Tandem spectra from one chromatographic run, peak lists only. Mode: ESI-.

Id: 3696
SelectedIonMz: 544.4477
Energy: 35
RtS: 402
|mz|norm. int.|
|:---|:---|
|105.098|0.04|
|117.912|0.04|
|150.934|0.05|
|155.833|0.04|
|184.042|0.04|
|245.042|0.04|
|273.969|0.04|
|315.973|0.04|
|375.238|0.07|
|462.287|0.05|
|462.551|0.05|
|480.295|0.56|
|498.306|1.00|
|521.221|0.05|
|532.290|0.05|

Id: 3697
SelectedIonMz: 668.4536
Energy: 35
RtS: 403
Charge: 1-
|mz|norm. int.|
|:---|:---|
|82.090|0.06|
|89.986|0.06|
|100.933|1.00|
|104.056|0.06|
|105.084|0.06|
|105.088|0.07|
|115.920|0.51|
|158.975|0.87|
|217.035|0.06|
|226.869|0.06|
|263.944|0.06|
|444.201|0.06|
|514.380|0.07|
|552.464|0.06|

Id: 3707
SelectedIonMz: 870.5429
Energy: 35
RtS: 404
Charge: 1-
|mz|norm. int.|
|:---|:---|
|96.881|0.11|
|102.046|0.13|
|112.985|1.00|
|181.159|0.20|
|325.272|0.24|
|370.370|0.26|
|571.178|0.24|
|628.157|0.25|
|716.345|0.25|
|728.752|0.28|
|762.786|0.28|

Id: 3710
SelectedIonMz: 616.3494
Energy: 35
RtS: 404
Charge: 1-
|mz|norm. int.|
|:---|:---|
|88.022|0.06|
|89.926|0.06|
|92.088|0.05|
|109.997|0.06|
|202.991|0.06|
|264.266|0.07|
|267.715|0.07|
|375.237|0.11|
|376.239|0.11|
|427.189|0.06|
|463.287|0.10|
|480.296|0.20|
|481.297|1.00|
|555.317|0.11|
|571.347|0.61|
|585.317|0.06|
|588.264|0.06|

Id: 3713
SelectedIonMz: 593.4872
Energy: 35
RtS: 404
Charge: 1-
|mz|norm. int.|
|:---|:---|
|84.008|1.00|
|87.064|0.24|
|104.933|0.37|
|118.017|0.21|
|207.209|0.22|
|251.042|0.21|
|298.113|0.23|
|308.293|0.26|
|383.861|0.25|
|398.110|0.21|
|468.470|0.25|
|508.471|0.44|

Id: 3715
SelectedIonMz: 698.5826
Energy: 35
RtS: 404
|mz|norm. int.|
|:---|:---|
|91.054|0.70|
|111.912|0.80|
|187.096|0.79|
|189.221|0.79|
|322.821|1.00|
|481.301|0.96|
|497.976|0.85|

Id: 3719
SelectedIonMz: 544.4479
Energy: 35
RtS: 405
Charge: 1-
|mz|norm. int.|
|:---|:---|
|147.043|0.45|
|177.920|0.45|
|192.200|0.42|
|325.767|0.42|
|482.296|0.92|
|500.304|1.00|
|518.799|0.42|

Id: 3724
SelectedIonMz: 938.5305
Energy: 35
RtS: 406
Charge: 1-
|mz|norm. int.|
|:---|:---|
|100.864|0.52|
|112.985|0.96|
|129.867|0.60|
|270.807|0.69|
|301.797|0.72|
|310.290|0.80|
|334.115|1.00|
|480.927|0.97|
|740.494|0.86|

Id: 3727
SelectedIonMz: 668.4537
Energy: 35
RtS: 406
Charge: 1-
|mz|norm. int.|
|:---|:---|
|100.933|1.00|
|115.920|0.54|
|158.975|0.99|

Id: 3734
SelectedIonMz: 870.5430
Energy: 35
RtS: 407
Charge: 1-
|mz|norm. int.|
|:---|:---|
|92.983|0.37|
|96.863|0.42|
|112.985|1.00|
|115.057|0.48|
|173.840|0.66|
|203.881|0.64|
|204.180|0.70|
|230.012|0.67|
|243.025|0.65|
|298.272|0.79|
|331.320|0.71|
|353.422|0.72|
|600.084|0.78|
|855.998|0.88|

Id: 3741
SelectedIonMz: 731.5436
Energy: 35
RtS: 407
|mz|norm. int.|
|:---|:---|
|100.933|0.08|
|113.024|0.12|
|158.976|0.09|
|266.772|0.05|
|338.826|0.06|
|375.239|0.13|
|462.287|0.31|
|463.289|0.48|
|528.377|0.05|
|552.339|0.16|
|553.340|0.60|
|594.385|0.12|
|595.388|0.47|
|652.806|0.06|
|653.777|0.06|
|659.032|0.06|
|685.438|1.00|
|731.549|0.11|

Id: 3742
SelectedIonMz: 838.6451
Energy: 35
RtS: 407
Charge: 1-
|mz|norm. int.|
|:---|:---|
|103.081|0.15|
|136.155|0.21|
|151.184|0.23|
|160.845|0.25|
|240.293|0.30|
|436.966|0.29|
|530.443|0.30|
|610.047|0.37|
|622.247|0.43|
|714.025|0.33|
|838.647|1.00|

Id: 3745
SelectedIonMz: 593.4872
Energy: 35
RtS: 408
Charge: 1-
|mz|norm. int.|
|:---|:---|
|81.906|0.37|
|84.008|1.00|
|96.986|0.33|
|101.901|0.38|
|104.982|0.42|
|137.082|0.40|
|167.063|0.41|
|196.977|0.31|
|205.869|0.35|
|504.898|0.37|
|508.471|0.79|

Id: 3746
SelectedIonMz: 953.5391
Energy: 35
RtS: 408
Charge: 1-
|mz|norm. int.|
|:---|:---|
|112.985|1.00|
|112.988|0.14|
|117.102|0.15|
|162.206|0.16|
|198.919|0.21|
|201.864|0.21|
|201.894|0.21|
|248.959|0.49|
|255.971|0.22|
|496.187|0.23|
|519.936|0.22|
|657.934|0.24|
|676.348|0.25|
|724.297|0.25|

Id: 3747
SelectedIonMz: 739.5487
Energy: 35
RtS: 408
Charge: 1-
|mz|norm. int.|
|:---|:---|
|168.042|0.13|
|221.153|0.06|
|689.557|1.00|

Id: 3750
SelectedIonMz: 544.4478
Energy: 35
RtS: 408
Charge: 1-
|mz|norm. int.|
|:---|:---|
|74.098|0.04|
|97.086|0.04|
|104.952|0.05|
|177.099|0.04|
|184.043|0.07|
|349.190|0.05|
|375.238|0.10|
|391.233|0.05|
|419.039|0.04|
|462.283|0.05|
|480.295|0.73|
|498.306|1.00|
|544.448|0.14|

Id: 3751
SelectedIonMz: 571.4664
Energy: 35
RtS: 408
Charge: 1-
|mz|norm. int.|
|:---|:---|
|83.995|0.32|
|104.900|0.39|
|104.917|0.33|
|104.921|0.41|
|154.120|0.34|
|185.230|0.35|
|237.924|0.32|
|243.960|0.32|
|247.973|0.29|
|393.233|0.58|
|507.234|0.40|
|525.328|1.00|

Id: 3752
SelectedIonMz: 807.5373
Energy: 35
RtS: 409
|mz|norm. int.|
|:---|:---|
|102.956|0.49|
|131.167|0.14|
|141.872|0.15|
|255.231|0.27|
|281.246|0.20|
|287.822|0.19|
|318.033|0.18|
|509.211|0.22|
|620.585|0.20|
|627.522|0.24|
|628.520|0.31|
|629.323|0.34|
|629.521|1.00|
|689.557|0.32|
|761.420|0.84|
|761.616|0.94|

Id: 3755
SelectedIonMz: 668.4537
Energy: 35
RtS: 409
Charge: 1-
|mz|norm. int.|
|:---|:---|
|100.933|1.00|
|112.985|0.06|
|115.920|0.54|
|158.975|0.98|
|214.255|0.05|
|537.907|0.06|
|585.196|0.06|
|640.648|0.05|
|654.766|0.06|

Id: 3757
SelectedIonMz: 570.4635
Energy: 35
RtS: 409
|mz|norm. int.|
|:---|:---|
|122.147|0.13|
|134.924|0.13|
|180.995|0.14|
|242.248|0.16|
|331.796|0.15|
|391.233|0.48|
|392.234|1.00|
|480.296|0.34|
|524.332|0.63|
|554.618|0.14|

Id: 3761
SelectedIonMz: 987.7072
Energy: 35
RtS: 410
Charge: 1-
|mz|norm. int.|
|:---|:---|
|131.155|0.56|
|138.079|0.56|
|286.053|0.65|
|477.249|1.00|
|605.007|0.66|
|671.105|0.84|
|686.936|0.73|
|822.849|0.76|
|941.783|0.78|

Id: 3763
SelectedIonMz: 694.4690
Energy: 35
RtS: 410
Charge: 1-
|mz|norm. int.|
|:---|:---|
|100.933|1.00|
|115.920|0.42|
|131.129|0.06|
|158.974|0.76|
|595.157|0.07|
|648.536|0.08|

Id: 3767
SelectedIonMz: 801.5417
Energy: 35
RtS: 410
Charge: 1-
|mz|norm. int.|
|:---|:---|
|96.959|0.33|
|98.938|0.08|
|107.038|0.09|
|110.068|0.10|
|118.950|0.10|
|154.121|0.12|
|175.994|0.15|
|198.907|0.13|
|228.183|0.14|
|255.231|0.30|
|279.231|0.67|
|452.850|0.17|
|455.729|0.16|
|480.307|0.15|
|524.288|0.17|
|702.558|0.16|
|742.535|1.00|

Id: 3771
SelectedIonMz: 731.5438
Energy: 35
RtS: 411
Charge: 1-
|mz|norm. int.|
|:---|:---|
|100.933|0.08|
|113.024|0.60|
|281.249|0.14|
|313.204|0.06|
|375.239|0.07|
|376.240|0.14|
|443.396|0.06|
|462.288|0.37|
|463.290|0.66|
|469.316|0.13|
|481.298|0.07|
|552.337|0.23|
|553.340|0.59|
|579.943|0.06|
|594.384|0.10|
|595.388|0.56|
|685.438|1.00|
|731.550|0.26|

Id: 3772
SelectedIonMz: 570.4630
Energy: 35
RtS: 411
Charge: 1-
|mz|norm. int.|
|:---|:---|
|86.945|0.29|
|243.810|0.27|
|377.239|0.28|
|390.313|0.31|
|393.234|0.27|
|480.296|1.00|
|526.337|0.89|

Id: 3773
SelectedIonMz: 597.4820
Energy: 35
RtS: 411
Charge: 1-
|mz|norm. int.|
|:---|:---|
|84.029|0.78|
|138.865|0.73|
|159.855|0.74|
|162.176|0.67|
|195.215|0.72|
|258.013|0.67|
|552.495|1.00|

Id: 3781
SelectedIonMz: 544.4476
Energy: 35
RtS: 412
|mz|norm. int.|
|:---|:---|
|108.993|0.05|
|184.042|0.08|
|290.737|0.05|
|338.895|0.04|
|375.239|0.08|
|391.232|0.07|
|462.070|0.04|
|463.303|0.05|
|480.295|0.71|
|498.306|1.00|

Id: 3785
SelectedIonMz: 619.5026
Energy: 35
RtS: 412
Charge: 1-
|mz|norm. int.|
|:---|:---|
|84.009|1.00|
|87.005|0.20|
|267.028|0.24|
|280.262|0.24|
|328.154|0.21|
|483.296|0.36|
|521.867|0.22|
|534.486|0.58|
|573.346|0.25|

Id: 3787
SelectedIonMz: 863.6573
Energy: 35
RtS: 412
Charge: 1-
|mz|norm. int.|
|:---|:---|
|95.040|0.07|
|102.027|0.07|
|130.983|0.13|
|151.857|0.13|
|277.293|0.14|
|281.247|0.50|
|530.102|0.15|
|686.795|0.15|
|863.656|1.00|

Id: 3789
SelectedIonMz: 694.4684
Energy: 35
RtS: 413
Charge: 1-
|mz|norm. int.|
|:---|:---|
|100.933|0.96|
|115.920|0.68|
|158.975|1.00|

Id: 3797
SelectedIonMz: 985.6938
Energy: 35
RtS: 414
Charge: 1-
|mz|norm. int.|
|:---|:---|
|101.106|0.47|
|116.137|0.52|
|121.918|0.52|
|141.990|0.65|
|144.135|0.60|
|160.175|0.77|
|195.141|0.81|
|234.278|0.83|
|240.243|0.82|
|401.202|0.84|
|530.404|1.00|
|554.735|1.00|
|579.528|0.95|
|679.478|0.89|

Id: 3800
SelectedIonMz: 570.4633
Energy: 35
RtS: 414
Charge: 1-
|mz|norm. int.|
|:---|:---|
|100.882|0.16|
|168.807|0.18|
|214.871|0.17|
|391.233|0.80|
|392.234|1.00|
|480.294|0.27|
|524.331|0.98|
|570.463|0.88|

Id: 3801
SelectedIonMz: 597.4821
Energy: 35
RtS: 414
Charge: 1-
|mz|norm. int.|
|:---|:---|
|110.956|0.87|
|145.885|0.88|
|183.193|0.89|
|218.927|0.94|
|408.319|0.87|
|462.835|1.00|

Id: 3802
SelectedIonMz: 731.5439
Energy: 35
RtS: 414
|mz|norm. int.|
|:---|:---|
|100.934|0.15|
|108.145|0.07|
|113.024|0.23|
|115.921|0.07|
|331.067|0.07|
|376.240|0.07|
|447.278|0.08|
|462.288|0.30|
|463.290|0.68|
|552.337|0.15|
|553.340|0.57|
|554.470|0.06|
|594.378|0.14|
|595.388|0.52|
|685.437|1.00|
|731.547|0.11|

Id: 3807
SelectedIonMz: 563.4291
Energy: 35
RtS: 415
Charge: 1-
|mz|norm. int.|
|:---|:---|
|100.933|0.51|
|115.114|0.24|
|115.920|0.29|
|139.076|0.40|
|158.974|0.56|
|167.070|0.31|
|183.137|0.28|
|213.784|0.22|
|235.882|0.21|
|280.144|0.25|
|310.353|0.23|
|310.923|0.21|
|314.086|0.24|
|387.044|0.25|
|563.430|1.00|

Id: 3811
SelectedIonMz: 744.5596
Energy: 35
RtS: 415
|mz|norm. int.|
|:---|:---|
|97.977|0.16|
|105.054|0.27|
|129.116|0.26|
|152.961|0.34|
|176.222|0.29|
|196.114|0.27|
|265.277|0.31|
|698.556|1.00|
|707.619|0.40|
|736.725|0.34|

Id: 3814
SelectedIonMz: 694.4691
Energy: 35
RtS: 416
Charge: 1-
|mz|norm. int.|
|:---|:---|
|100.933|0.82|
|105.070|0.05|
|115.920|0.68|
|130.101|0.04|
|158.974|1.00|
|184.033|0.04|
|368.859|0.04|
|543.500|0.04|
|648.528|0.05|

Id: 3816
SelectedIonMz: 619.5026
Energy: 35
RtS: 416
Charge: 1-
|mz|norm. int.|
|:---|:---|
|83.894|0.64|
|84.008|0.74|
|94.947|0.44|
|96.907|0.48|
|98.042|0.48|
|105.036|0.47|
|106.049|0.51|
|135.937|0.46|
|141.079|0.44|
|146.883|0.49|
|245.219|0.53|
|534.485|0.76|
|568.381|0.53|
|573.345|1.00|

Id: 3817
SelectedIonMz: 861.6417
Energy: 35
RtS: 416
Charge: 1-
|mz|norm. int.|
|:---|:---|
|104.114|0.38|
|109.958|0.40|
|136.007|0.45|
|192.920|0.59|
|281.247|1.00|
|325.015|0.63|
|332.812|0.68|
|370.829|0.72|
|630.593|0.71|
|700.117|0.72|

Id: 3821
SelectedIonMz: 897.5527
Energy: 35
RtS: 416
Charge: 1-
|mz|norm. int.|
|:---|:---|
|99.036|0.11|
|112.985|1.00|
|119.991|0.14|
|131.997|0.13|
|137.865|0.13|
|143.101|0.15|
|155.891|0.15|
|179.934|0.17|
|180.972|0.29|
|232.233|0.20|
|239.234|0.20|
|701.556|0.85|
|719.374|0.28|

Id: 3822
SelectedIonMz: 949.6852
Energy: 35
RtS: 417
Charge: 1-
|mz|norm. int.|
|:---|:---|
|114.949|0.18|
|115.946|0.18|
|116.044|0.14|
|142.127|0.18|
|184.059|0.20|
|294.246|0.26|
|307.689|0.25|
|324.306|0.22|
|427.430|0.24|
|819.629|0.37|
|821.268|0.24|
|949.678|1.00|

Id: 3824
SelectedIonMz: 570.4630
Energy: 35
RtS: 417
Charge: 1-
|mz|norm. int.|
|:---|:---|
|89.905|0.14|
|141.929|0.14|
|191.901|0.15|
|201.064|0.14|
|391.233|0.61|
|392.235|1.00|
|524.331|0.72|

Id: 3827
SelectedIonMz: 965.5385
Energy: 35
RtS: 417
|mz|norm. int.|
|:---|:---|
|110.048|0.17|
|112.985|1.00|
|120.881|0.20|
|161.900|0.25|
|197.061|0.25|
|198.157|0.23|
|199.096|0.24|
|221.012|0.27|
|377.302|0.32|
|390.113|0.29|

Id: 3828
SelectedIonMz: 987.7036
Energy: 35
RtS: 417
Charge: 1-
|mz|norm. int.|
|:---|:---|
|99.878|0.48|
|118.158|0.61|
|143.055|0.64|
|152.922|0.65|
|173.211|0.73|
|202.221|0.99|
|255.035|0.87|
|278.084|0.81|
|314.853|0.88|
|335.378|0.84|
|383.749|0.80|
|445.203|0.85|
|523.589|0.87|
|708.144|1.00|
|746.084|0.88|

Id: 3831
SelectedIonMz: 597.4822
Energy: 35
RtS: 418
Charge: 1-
|mz|norm. int.|
|:---|:---|
|77.101|0.44|
|88.106|0.57|
|266.801|0.52|
|310.273|1.00|
|466.316|0.49|
|509.122|0.51|

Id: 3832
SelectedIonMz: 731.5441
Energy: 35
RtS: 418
|mz|norm. int.|
|:---|:---|
|100.933|0.08|
|121.082|0.06|
|162.853|0.06|
|280.104|0.07|
|321.000|0.06|
|346.679|0.07|
|375.240|0.08|
|376.242|0.13|
|381.335|0.07|
|447.279|0.07|
|448.283|0.08|
|462.288|0.39|
|463.290|0.67|
|552.339|0.21|
|553.341|0.62|
|595.388|0.48|
|685.438|1.00|
|691.866|0.06|

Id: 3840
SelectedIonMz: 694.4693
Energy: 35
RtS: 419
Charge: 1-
|mz|norm. int.|
|:---|:---|
|100.933|1.00|
|103.856|0.12|
|105.030|0.13|
|107.012|0.12|
|115.920|0.58|
|118.113|0.15|
|158.974|0.97|
|166.068|0.12|
|178.859|0.18|
|192.036|0.16|
|247.278|0.14|
|257.236|0.12|
|274.745|0.13|
|357.156|0.14|
|434.223|0.13|
|509.990|0.15|
|648.532|0.22|

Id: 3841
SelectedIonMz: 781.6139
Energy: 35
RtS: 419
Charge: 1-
|mz|norm. int.|
|:---|:---|
|97.081|0.17|
|124.924|0.21|
|150.098|0.24|
|167.057|0.23|
|169.122|0.47|
|170.114|0.30|
|197.873|0.34|
|402.988|0.33|
|431.717|0.28|
|442.351|0.27|
|548.451|0.31|
|592.994|0.31|
|781.618|1.00|

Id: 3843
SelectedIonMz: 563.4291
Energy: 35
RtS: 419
|mz|norm. int.|
|:---|:---|
|79.877|0.61|
|100.933|1.00|
|158.975|0.77|
|227.263|0.61|
|230.090|0.68|
|427.809|0.61|
|563.426|0.81|

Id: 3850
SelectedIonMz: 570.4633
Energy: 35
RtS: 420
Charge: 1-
|mz|norm. int.|
|:---|:---|
|74.938|0.13|
|149.052|0.14|
|195.190|0.14|
|328.324|0.15|
|391.232|0.45|
|392.234|1.00|
|403.203|0.13|
|451.282|0.14|
|480.293|0.16|
|524.331|0.70|
|559.661|0.15|
|570.463|0.21|

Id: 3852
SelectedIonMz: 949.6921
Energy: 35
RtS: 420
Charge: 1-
|mz|norm. int.|
|:---|:---|
|133.863|0.19|
|213.271|0.26|
|229.786|0.25|
|325.350|0.25|
|424.888|0.27|
|949.680|1.00|

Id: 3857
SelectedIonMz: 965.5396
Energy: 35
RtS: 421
|mz|norm. int.|
|:---|:---|
|98.048|0.17|
|112.985|1.00|
|134.170|0.25|
|151.827|0.26|
|341.421|0.30|
|452.300|0.33|
|493.121|0.27|
|493.579|0.31|
|509.144|0.38|
|549.035|0.31|
|749.949|0.36|

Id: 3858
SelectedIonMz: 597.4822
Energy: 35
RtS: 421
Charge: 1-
|mz|norm. int.|
|:---|:---|
|204.046|0.81|
|247.011|0.80|
|361.893|0.68|
|402.760|0.82|
|418.900|1.00|
|454.686|0.77|

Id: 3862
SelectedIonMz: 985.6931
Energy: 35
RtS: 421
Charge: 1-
|mz|norm. int.|
|:---|:---|
|166.212|0.31|
|262.738|0.33|
|277.136|0.34|
|397.981|0.32|
|415.420|0.36|
|452.541|0.37|
|881.481|0.37|
|945.208|0.46|
|985.706|1.00|

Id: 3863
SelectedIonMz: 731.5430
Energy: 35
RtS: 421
|mz|norm. int.|
|:---|:---|
|100.933|0.14|
|202.759|0.06|
|202.951|0.06|
|231.947|0.06|
|385.999|0.06|
|446.212|0.06|
|462.288|0.40|
|463.290|0.66|
|512.787|0.07|
|552.339|0.18|
|553.340|0.61|
|555.321|0.06|
|594.385|0.14|
|595.389|0.55|
|597.394|0.07|
|680.895|0.07|
|685.438|1.00|
|685.495|0.06|

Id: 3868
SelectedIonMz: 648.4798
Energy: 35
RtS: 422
|mz|norm. int.|
|:---|:---|
|112.985|1.00|
|132.908|0.26|
|164.144|0.29|
|202.239|0.31|
|204.841|0.34|
|204.851|0.35|
|298.118|0.32|
|480.295|0.73|
|586.803|0.34|
|612.390|0.66|

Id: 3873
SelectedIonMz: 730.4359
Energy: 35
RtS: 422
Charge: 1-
|mz|norm. int.|
|:---|:---|
|91.022|0.06|
|100.934|0.11|
|141.126|0.06|
|158.975|0.14|
|254.916|0.07|
|375.241|0.10|
|378.748|0.07|
|390.402|0.07|
|462.287|0.40|
|463.290|0.56|
|492.747|0.07|
|552.338|0.14|
|553.340|0.79|
|594.383|0.09|
|595.388|0.58|
|631.452|0.07|
|633.138|0.08|
|685.437|1.00|

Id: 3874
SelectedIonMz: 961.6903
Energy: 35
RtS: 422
|mz|norm. int.|
|:---|:---|
|125.000|0.56|
|132.037|0.63|
|162.053|0.77|
|189.956|0.69|
|193.922|0.72|
|282.142|0.77|
|378.112|1.00|
|895.999|0.96|
|897.888|0.98|

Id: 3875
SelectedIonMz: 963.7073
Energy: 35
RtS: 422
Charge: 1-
|mz|norm. int.|
|:---|:---|
|167.867|0.61|
|185.896|0.70|
|255.089|0.96|
|293.965|0.89|
|456.494|0.89|
|472.734|0.78|
|511.592|0.75|
|511.687|0.83|
|654.579|1.00|
|670.259|0.88|

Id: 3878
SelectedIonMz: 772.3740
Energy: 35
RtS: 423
|mz|norm. int.|
|:---|:---|
|100.933|0.27|
|115.920|0.15|
|118.837|0.04|
|158.974|0.31|
|375.237|0.09|
|462.284|0.86|
|510.861|0.06|
|594.381|1.00|
|726.478|0.66|
|739.262|0.07|

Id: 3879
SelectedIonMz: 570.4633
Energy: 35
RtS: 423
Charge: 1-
|mz|norm. int.|
|:---|:---|
|105.132|0.22|
|210.202|0.17|
|213.056|0.15|
|391.233|0.36|
|392.234|1.00|
|480.294|0.20|
|495.738|0.20|
|524.331|0.99|

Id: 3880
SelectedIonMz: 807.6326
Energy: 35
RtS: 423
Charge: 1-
|mz|norm. int.|
|:---|:---|
|103.044|0.24|
|125.926|0.31|
|169.123|0.97|
|170.125|0.56|
|189.075|0.38|
|201.770|0.47|
|289.316|0.52|
|321.755|0.49|
|360.057|0.46|
|371.405|0.51|
|567.184|0.45|
|570.338|0.45|
|628.520|0.64|
|630.312|0.95|
|630.521|0.85|
|672.364|0.54|
|762.419|0.78|
|762.611|1.00|

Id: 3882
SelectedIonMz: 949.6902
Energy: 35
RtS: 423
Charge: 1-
|mz|norm. int.|
|:---|:---|
|102.989|0.16|
|104.908|0.17|
|112.854|0.19|
|115.947|0.18|
|121.007|0.18|
|132.919|0.19|
|158.205|0.25|
|215.758|0.28|
|255.231|0.46|
|351.205|0.34|
|364.780|0.36|
|457.674|0.32|
|504.777|0.31|
|556.180|0.32|
|763.604|0.42|
|819.634|0.54|
|949.679|1.00|

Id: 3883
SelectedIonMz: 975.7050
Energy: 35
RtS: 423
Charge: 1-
|mz|norm. int.|
|:---|:---|
|126.086|0.31|
|281.246|0.60|
|303.789|0.39|
|328.271|0.47|
|365.142|0.43|
|365.201|0.45|
|451.418|0.44|
|702.201|0.42|
|793.618|0.44|
|958.798|0.46|
|962.969|0.44|
|975.694|1.00|

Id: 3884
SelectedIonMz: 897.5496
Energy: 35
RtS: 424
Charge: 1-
|mz|norm. int.|
|:---|:---|
|112.985|0.72|
|135.173|0.55|
|143.999|0.57|
|147.095|0.68|
|336.652|0.83|
|337.902|0.80|
|375.208|0.77|
|601.783|1.00|
|761.421|0.96|
|884.242|0.91|

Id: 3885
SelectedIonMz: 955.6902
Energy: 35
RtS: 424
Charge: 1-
|mz|norm. int.|
|:---|:---|
|109.866|0.22|
|114.934|0.24|
|129.088|0.21|
|180.190|0.31|
|193.182|0.28|
|282.005|0.31|
|464.122|0.32|
|467.028|0.37|
|702.318|0.37|
|777.542|0.47|
|909.647|1.00|

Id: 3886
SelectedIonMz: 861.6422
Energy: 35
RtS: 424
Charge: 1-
|mz|norm. int.|
|:---|:---|
|94.071|0.33|
|99.883|0.33|
|113.074|0.50|
|230.818|0.74|
|242.810|0.61|
|242.824|0.61|
|266.291|0.73|
|281.246|1.00|
|330.151|0.65|
|344.415|0.77|
|376.778|0.65|
|431.964|0.65|
|711.248|0.68|

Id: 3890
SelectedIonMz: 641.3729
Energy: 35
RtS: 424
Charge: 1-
|mz|norm. int.|
|:---|:---|
|93.954|0.20|
|105.106|0.19|
|184.116|0.17|
|271.785|0.26|
|296.264|0.23|
|304.184|0.22|
|318.771|0.22|
|320.023|0.19|
|390.736|0.20|
|453.965|0.21|
|463.271|0.20|
|464.275|0.32|
|465.270|0.82|
|505.316|0.24|
|507.320|0.77|
|597.367|1.00|
|601.015|0.19|

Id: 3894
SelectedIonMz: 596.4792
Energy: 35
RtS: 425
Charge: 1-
|mz|norm. int.|
|:---|:---|
|105.019|0.96|
|112.080|0.82|
|398.153|0.84|
|411.438|0.97|
|477.447|1.00|
|565.968|0.88|

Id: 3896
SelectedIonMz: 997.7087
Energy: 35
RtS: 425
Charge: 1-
|mz|norm. int.|
|:---|:---|
|98.997|0.47|
|104.015|0.54|
|111.127|0.58|
|122.831|0.61|
|135.147|0.88|
|151.821|0.71|
|153.033|0.66|
|180.127|0.78|
|198.116|0.82|
|207.950|0.88|
|281.246|0.80|
|354.737|0.81|
|379.292|0.81|
|385.678|0.91|
|411.092|0.85|
|447.380|0.90|
|515.402|0.87|
|600.092|1.00|

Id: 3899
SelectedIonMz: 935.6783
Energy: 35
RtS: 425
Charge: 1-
|mz|norm. int.|
|:---|:---|
|96.070|0.43|
|135.952|0.58|
|241.010|0.75|
|242.885|0.77|
|366.102|1.00|
|385.240|0.83|
|400.410|0.85|
|482.525|0.83|

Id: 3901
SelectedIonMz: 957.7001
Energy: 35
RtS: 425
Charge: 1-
|mz|norm. int.|
|:---|:---|
|105.965|0.52|
|128.007|0.53|
|189.934|0.71|
|248.303|0.73|
|281.246|0.91|
|285.962|0.84|
|286.268|0.72|
|291.841|0.82|
|356.971|1.00|
|411.290|0.76|
|593.871|0.82|

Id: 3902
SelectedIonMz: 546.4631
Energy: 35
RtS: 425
|mz|norm. int.|
|:---|:---|
|79.053|0.21|
|79.075|0.28|
|82.086|0.23|
|175.201|0.26|
|248.294|0.29|
|394.429|0.25|
|394.984|0.29|
|427.842|0.25|
|438.746|0.29|
|482.296|0.97|
|500.307|1.00|

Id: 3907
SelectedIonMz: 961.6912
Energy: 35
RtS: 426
|mz|norm. int.|
|:---|:---|
|174.796|0.64|
|189.968|0.83|
|307.748|0.77|
|318.170|0.81|
|378.317|0.89|
|906.563|1.00|

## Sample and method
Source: Homo sapiens
Instrument: Obitrap ID-X Tribrid
Run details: material: tibial bone; method: HILIC, negative ESI, metabolomics; clinical group: deceased body donor; decomposition stage: Fresh; time: 2-10 days (fresh, pre-placement)
Project: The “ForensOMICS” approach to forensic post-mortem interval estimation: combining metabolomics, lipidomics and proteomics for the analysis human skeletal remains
